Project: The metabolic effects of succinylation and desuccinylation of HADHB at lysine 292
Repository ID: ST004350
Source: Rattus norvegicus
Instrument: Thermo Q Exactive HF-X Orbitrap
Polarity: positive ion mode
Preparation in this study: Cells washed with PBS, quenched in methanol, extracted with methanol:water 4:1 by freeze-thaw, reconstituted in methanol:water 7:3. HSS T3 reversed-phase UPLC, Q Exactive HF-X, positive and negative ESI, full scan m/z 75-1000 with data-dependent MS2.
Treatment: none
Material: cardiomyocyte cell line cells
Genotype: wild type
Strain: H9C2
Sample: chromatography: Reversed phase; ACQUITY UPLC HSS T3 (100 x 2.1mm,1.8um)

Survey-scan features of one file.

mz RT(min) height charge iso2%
89.0602 6.21 1.2e6 - -
691.5673 6.21 9.2e5 - -
339.2904 6.22 7.6e6 - -
338.1764 6.22 2.5e6 2 -
115.0868 6.22 2.1e6 - -
249.1113 6.22 9.8e5 - -
523.3577 6.24 3.2e6 - -
260.2377 6.24 2.3e6 - -
274.1841 6.25 1.1e7 - -
526.3148 6.25 7.0e6 - -
502.2938 6.25 6.2e6 - -
346.3321 6.25 6.0e6 1 -
286.3106 6.25 4.6e6 1 -
186.9955 6.25 2.8e6 - -
136.9402 6.25 1.3e6 - -
723.5195 6.25 1.2e6 - -
221.1897 6.25 1.2e6 - -
99.0446 6.25 1.0e6 - -
335.2547 6.25 9.4e5 - -
546.3568 6.25 9.0e5 - -
329.3167 6.26 1.4e6 - -
311.1858 6.26 1.2e6 - -
108.0448 6.26 1.1e6 - -
390.3580 6.26 1.0e6 - -
185.1541 6.26 9.1e5 - -
231.1378 6.27 4.4e6 - -
252.9971 6.27 2.5e6 - -
583.3249 6.27 1.1e6 - -
171.0763 6.27 1.0e6 - -
284.2944 6.27 9.8e5 - -
345.2659 6.27 9.2e5 - -
249.1490 6.29 2.5e6 - -
146.0188 6.29 2.1e6 - -
438.3527 6.29 1.9e6 - -
458.2103 6.29 1.7e6 - -
258.2795 6.30 8.5e6 1 -
331.0019 6.30 8.0e6 - -
147.0804 6.30 5.4e6 - -
250.9999 6.30 4.1e6 - -
302.2148 6.30 3.7e6 - -
242.2841 6.30 3.1e6 - -
770.5614 6.30 2.4e6 - -
510.3537 6.30 2.1e6 - -
527.3131 6.30 2.0e6 - -
362.3063 6.30 1.9e6 - -
277.1789 6.30 1.6e6 - -
511.3021 6.30 1.6e6 - -
274.0918 6.30 1.4e6 - -
338.3411 6.30 1.4e6 - -
324.1991 6.30 1.3e6 - -
245.7335 6.30 1.1e6 - -
749.5981 6.30 1.1e6 - -
233.1535 6.30 1.0e6 - -
368.1103 6.31 5.4e6 - -
237.1843 6.31 5.2e6 - -
763.5975 6.31 4.4e6 - -
255.1950 6.31 3.5e6 - -
811.6783 6.31 2.7e6 - -
212.2012 6.31 2.5e6 - -
707.5960 6.31 1.6e6 - -
723.5091 6.31 1.4e6 - -
272.2222 6.31 1.2e6 - -
520.3377 6.31 1.1e6 - -
143.0339 6.31 8.4e5 - -
341.3053 6.32 3.8e6 - -
731.5349 6.32 2.4e6 - -
551.3883 6.32 1.7e6 - -
371.3272 6.32 1.6e6 - -
201.1484 6.32 1.2e6 - -
155.1068 6.32 1.1e6 - -
786.5109 6.32 1.0e6 - -
480.3071 6.34 6.7e6 1 -
229.0862 6.34 3.2e6 - -
834.5943 6.34 2.8e6 - -
453.1875 6.34 2.7e6 - -
279.1222 6.34 2.4e6 - -
340.2926 6.34 2.0e6 - -
387.1924 6.34 2.0e6 - -
213.1850 6.34 2.0e6 - -
193.1226 6.34 1.8e6 - -
764.5575 6.34 1.5e6 - -
804.5508 6.34 1.4e6 - -
309.2057 6.34 1.4e6 - -
285.2426 6.34 8.6e5 - -
748.5197 6.35 6.6e6 - -
426.2626 6.35 6.2e6 - -
528.3087 6.35 4.1e6 1 -
195.1379 6.35 3.6e6 - -
219.1378 6.35 2.8e6 - -
343.2862 6.35 2.4e6 - -
793.5909 6.35 1.8e6 - -
201.1642 6.35 1.1e6 - -
609.5236 6.35 1.1e6 - -
483.3658 6.35 1.1e6 - -
448.2319 6.36 6.1e6 1 -
832.5908 6.36 1.5e6 - -
146.0963 6.36 1.4e6 - -
692.5152 6.36 1.2e6 - -
504.3063 6.36 1.2e6 - -
93.0704 6.36 1.1e6 - -
331.0930 6.37 1.0e7 - -
490.2897 6.37 4.3e6 - -
338.1960 6.37 4.2e6 - -
359.2586 6.37 4.2e6 - -
728.5605 6.37 3.5e6 - -
295.2603 6.37 3.5e6 - -
731.5455 6.37 2.9e6 - -
678.5086 6.37 2.4e6 - -
79.9903 6.37 1.7e6 - -
335.2779 6.37 1.5e6 - -
83.0498 6.37 1.3e6 - -
299.1491 6.39 8.5e6 - -
118.0652 6.39 8.4e6 - -
714.4943 6.39 7.1e6 - -
115.0543 6.39 4.7e6 - -
117.0703 6.39 4.1e6 - -
295.1183 6.39 3.1e6 - -
795.6107 6.39 2.8e6 - -
106.0654 6.39 2.5e6 - -
161.0596 6.39 2.5e6 - -
104.0625 6.39 1.9e6 - -
755.5377 6.39 1.8e6 - -
291.2525 6.39 1.7e6 - -
401.3421 6.39 1.4e6 - -
117.0787 6.39 1.4e6 - -
328.3206 6.39 1.3e6 - -
130.1592 6.39 1.1e6 - -
107.0857 6.40 9.9e6 - -
492.3063 6.40 9.1e6 1 -
105.0703 6.40 6.4e6 - -
397.2008 6.40 5.5e6 - -
103.8003 6.40 4.3e6 - -
882.5185 6.40 2.1e6 - -
274.1450 6.40 2.1e6 - -
482.3588 6.40 2.0e6 - -
413.1953 6.40 2.0e6 - -
295.1898 6.40 1.9e6 - -
117.0744 6.40 1.9e6 - -
833.5846 6.40 1.7e6 - -
896.5301 6.40 1.5e6 - -
601.3360 6.40 1.0e6 - -
256.2263 6.41 7.9e6 1 -
103.8048 6.41 3.0e6 - -
132.0810 6.41 2.9e6 - -
814.6275 6.41 1.9e6 - -
276.2331 6.41 1.6e6 - -
484.3307 6.41 1.6e6 - -
85.0290 6.41 1.1e6 - -
763.6060 6.42 6.3e6 - -
272.2953 6.42 4.8e6 - -
938.4937 6.42 2.2e6 - -
103.0547 6.42 1.7e6 - -
186.1847 6.44 6.7e6 - -
208.2065 6.44 2.3e6 - -
536.3714 6.44 1.8e6 - -
252.1228 6.44 1.4e6 - -
153.1276 6.45 1.1e7 - -
135.1171 6.45 1.1e7 1 -
546.3209 6.45 1.1e7 1 -
768.5559 6.45 6.5e6 - -
125.0962 6.45 5.4e6 - -
268.2272 6.45 5.4e6 - -
214.2530 6.45 2.8e6 - -
149.1324 6.45 2.8e6 - -
279.2317 6.45 2.7e6 - -
183.0805 6.45 2.6e6 - -
604.2035 6.45 1.5e6 - -
227.1261 6.45 1.5e6 - -
267.1588 6.45 1.4e6 - -
96.9223 6.45 1.4e6 - -
496.3369 6.46 8.9e6 - -
502.2882 6.46 7.1e6 1 -
121.1014 6.46 4.2e6 - -
311.2576 6.46 3.7e6 - -
742.5757 6.46 1.9e6 - -
765.5571 6.46 1.5e6 - -
167.1432 6.46 1.4e6 - -
387.2898 6.46 1.1e6 - -
747.5649 6.47 1.1e7 - -
297.2418 6.47 6.8e6 1 -
794.5998 6.47 4.6e6 - -
792.5840 6.47 4.2e6 - -
731.5349 6.47 3.6e6 - -
767.5738 6.47 3.3e6 - -
288.2530 6.47 3.1e6 - -
574.3109 6.47 2.6e6 - -
93.0706 6.47 1.1e6 - -
351.2728 6.49 9.7e6 - -
324.2731 6.49 3.8e6 - -
813.6803 6.49 3.4e6 - -
722.5070 6.49 3.3e6 - -
476.2770 6.49 3.1e6 - -
779.5722 6.49 3.1e6 - -
410.2663 6.49 3.0e6 - -
707.5960 6.49 2.6e6 - -
733.6209 6.49 2.6e6 - -
454.3288 6.49 2.4e6 - -
257.1001 6.49 1.9e6 - -
250.1189 6.49 1.7e6 - -
221.1895 6.49 1.6e6 - -
